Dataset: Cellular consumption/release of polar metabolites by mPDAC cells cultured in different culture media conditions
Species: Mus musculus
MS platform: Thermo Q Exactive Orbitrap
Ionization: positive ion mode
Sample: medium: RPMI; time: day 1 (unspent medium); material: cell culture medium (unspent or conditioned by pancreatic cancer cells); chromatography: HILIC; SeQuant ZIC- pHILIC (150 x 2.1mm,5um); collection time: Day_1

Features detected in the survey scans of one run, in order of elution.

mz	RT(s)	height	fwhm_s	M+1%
488.302	130	2.7e5	9	-
82.514	130	2.6e5	11	-
229.200	130	2.6e5	19	-
158.154	130	2.4e5	187	-
724.510	130	2.2e5	6	-
530.263	130	1.9e5	12	-
274.085	131	4.2e5	9	-
473.266	131	3.4e5	18	-
419.171	131	2.8e5	12	-
272.186	131	2.3e5	6	-
287.220	131	2.1e5	8	-
376.176	131	2.0e5	7	-
157.170	133	3.2e5	35	-
517.332	133	3.1e5	5	-
545.426	133	2.4e5	12	-
728.619	133	1.8e5	13	-
104.427	133	1.5e5	8	-
451.289	134	6.4e5	19	-
818.580	134	4.1e5	25	-
190.050	134	3.2e5	12	-
457.240	134	3.1e5	33	-
479.321	134	2.7e5	28	-
481.319	134	2.4e5	18	-
707.504	134	2.3e5	6	-
547.360	134	1.8e5	18	-
209.154	134	1.6e5	18	-
82.626	134	1.5e5	7	-
341.047	135	2.2e5	9	-
243.184	135	1.6e5	12	-
399.359	135	1.6e5	12	-
476.308	136	3.8e5	14	30
468.309	136	2.5e5	18	-
520.422	136	2.2e5	13	-
772.611	136	2.0e5	12	-
166.154	136	1.7e5	9	-
352.322	136	1.3e5	19	-
543.410	137	2.8e5	13	-
371.327	137	2.7e5	20	-
396.281	137	2.6e5	5	-
328.234	137	2.4e5	12	-
